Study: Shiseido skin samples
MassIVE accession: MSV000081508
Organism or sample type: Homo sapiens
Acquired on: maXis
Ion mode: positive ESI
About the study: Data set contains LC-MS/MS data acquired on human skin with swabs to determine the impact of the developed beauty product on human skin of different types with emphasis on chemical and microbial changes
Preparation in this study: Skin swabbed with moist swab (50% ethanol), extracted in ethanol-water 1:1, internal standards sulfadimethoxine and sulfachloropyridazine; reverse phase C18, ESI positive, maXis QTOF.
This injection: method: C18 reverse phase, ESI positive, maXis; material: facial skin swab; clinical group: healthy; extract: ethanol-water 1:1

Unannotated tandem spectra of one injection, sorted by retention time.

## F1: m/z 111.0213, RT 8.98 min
92.943:100

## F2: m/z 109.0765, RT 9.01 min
109.514:21 109.194:4 109.076:100

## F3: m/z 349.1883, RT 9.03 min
349.185:100 347.297:7 347.267:5 347.215:12 346.987:6 332.238:11 319.994:9 201.178:8 180.879:7

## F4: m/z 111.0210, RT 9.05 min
108.522:100

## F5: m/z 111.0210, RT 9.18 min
111.108:17 111.089:14 111.062:22 110.070:100

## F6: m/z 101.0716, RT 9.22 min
101.109:12 101.072:100

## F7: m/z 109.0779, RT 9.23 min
109.076:100 98.513:26

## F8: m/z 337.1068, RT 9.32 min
337.109:100 320.283:8 209.193:3

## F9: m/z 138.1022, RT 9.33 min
138.104:100 115.000:5

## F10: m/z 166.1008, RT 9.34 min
166.098:100 124.081:11 108.060:19

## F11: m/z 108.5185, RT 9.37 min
108.083:100 107.968:90

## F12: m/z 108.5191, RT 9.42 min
108.058:100

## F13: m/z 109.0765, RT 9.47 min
109.076:100 99.514:41

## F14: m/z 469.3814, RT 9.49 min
469.381:100 467.359:6 467.224:11 466.996:11 451.356:19 444.000:10 422.815:11 401.727:10 353.236:11 331.019:11 299.139:20 288.185:15 287.179:27 278.005:12 244.055:15 197.010:8

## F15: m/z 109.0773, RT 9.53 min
109.077:100 108.106:19

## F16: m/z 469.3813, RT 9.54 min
469.381:100 403.146:7 381.432:7 349.176:13 324.328:13 319.183:10 267.091:6 230.972:9 226.068:10

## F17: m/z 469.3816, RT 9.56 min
469.379:100 467.301:12 465.090:7 372.991:12 303.830:16 302.150:6 288.178:8 287.178:12 239.995:10 234.892:13 233.175:11 190.893:12 145.123:12 107.968:16 89.057:4

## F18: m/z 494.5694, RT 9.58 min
494.570:100 448.454:11 402.976:14 362.821:10 325.887:11 309.111:8 158.963:27 112.996:12 106.041:10

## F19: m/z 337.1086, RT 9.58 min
337.108:100 335.216:12 335.161:9

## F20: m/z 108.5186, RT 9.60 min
108.055:100

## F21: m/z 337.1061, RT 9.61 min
337.105:100 335.205:7 268.121:9 236.131:8 200.954:10 170.985:9 154.094:5 107.966:10 80.949:8

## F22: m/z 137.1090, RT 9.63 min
137.109:100 109.077:26

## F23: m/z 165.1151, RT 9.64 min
146.941:66 124.085:79 96.930:100

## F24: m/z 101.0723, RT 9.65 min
101.072:100 82.064:8

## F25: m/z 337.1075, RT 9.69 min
337.105:100 335.318:25 335.162:56 319.248:22 293.174:22 292.130:6 205.120:15 132.986:13

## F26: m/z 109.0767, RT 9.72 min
109.076:100

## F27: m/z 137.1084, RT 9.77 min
137.107:100 110.069:38

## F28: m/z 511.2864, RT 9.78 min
511.289:49 509.493:9 508.942:11 505.966:3 464.021:9 429.146:8 408.801:14 322.996:7 216.925:17 206.893:17 160.946:27 144.936:14 142.985:23 142.939:100 90.978:18 80.947:16

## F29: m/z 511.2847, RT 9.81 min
511.283:45 467.005:5 453.281:4 373.154:7 305.014:7 274.873:6 257.100:7 248.866:3 226.951:5 216.968:6 216.924:6 212.171:1 208.890:8 160.946:19 144.937:14 142.938:100

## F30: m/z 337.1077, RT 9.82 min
335.171:52 279.142:100 181.085:82 158.970:75 136.087:81 128.077:72

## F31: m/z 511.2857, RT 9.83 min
511.281:29 509.507:11 509.002:7 508.466:4 444.145:9 386.993:8 344.979:8 314.145:6 257.103:7 235.828:2 230.096:9 170.032:7 160.955:15 142.938:100 132.987:8

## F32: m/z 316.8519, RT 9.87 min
315.175:100 261.148:27 190.894:18 169.161:29 148.952:40 80.947:22

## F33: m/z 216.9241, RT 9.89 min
176.139:73 158.965:100 135.026:59 82.944:66

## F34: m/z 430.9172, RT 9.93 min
429.369:8 429.286:11 429.255:12 428.444:8 428.284:8 363.002:11 362.904:11 321.121:14 302.995:16 294.946:34 272.000:12 263.170:14 262.005:12 261.174:21 232.901:15 228.093:4 227.007:13 226.955:100 158.961:56

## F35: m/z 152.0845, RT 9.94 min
152.083:100 110.071:24 82.947:26

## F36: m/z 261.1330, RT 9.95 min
261.133:100 161.095:5 152.989:1

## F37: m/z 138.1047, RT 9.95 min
138.102:100 124.108:5 120.078:3 120.055:5 110.083:2 83.067:4

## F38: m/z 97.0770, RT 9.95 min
97.077:100 96.081:3

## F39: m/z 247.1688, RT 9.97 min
247.165:55 235.890:5 230.073:5 227.937:5 226.943:8 225.930:9 215.933:10 214.887:5 206.888:3 197.078:2 161.910:13 125.088:5 124.137:10 124.088:100 102.970:7

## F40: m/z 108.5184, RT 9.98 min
106.034:16 101.012:22 100.014:24 98.013:100 96.011:21 90.950:15 89.955:19 88.998:31 88.004:38 87.004:15

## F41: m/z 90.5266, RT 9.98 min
89.020:13 88.024:100 80.021:16 79.018:56

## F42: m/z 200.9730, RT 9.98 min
200.971:100 185.022:22 178.988:30 177.985:26 177.964:23 177.096:3 176.959:27 170.948:6 166.941:13 161.972:20 159.970:33 159.948:16 158.981:22 153.981:18 153.958:41 144.032:17 140.995:21 138.993:21 137.971:27 132.993:20 116.965:20 102.948:25 84.946:21

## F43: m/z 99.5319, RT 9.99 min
98.006:11 97.028:100 97.009:32 96.007:20 91.026:9 90.950:4 88.024:91 87.004:21 80.996:5 79.018:56 75.923:4

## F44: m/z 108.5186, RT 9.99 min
106.013:51 98.014:100 97.928:15 97.899:6 91.011:55 90.945:12 89.960:84 88.005:29 87.014:9

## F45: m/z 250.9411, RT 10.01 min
250.942:100 246.973:4 246.926:2 245.974:3 243.943:3 241.933:4 240.960:5 238.952:3 234.954:11 233.951:4 232.928:27 228.994:2 227.964:14 226.963:9 226.892:3 220.908:3 218.884:4 215.887:3 214.920:29 210.997:3 209.948:8 204.938:3 198.931:5 176.932:3 170.924:3 151.048:2 133.970:5 84.960:2
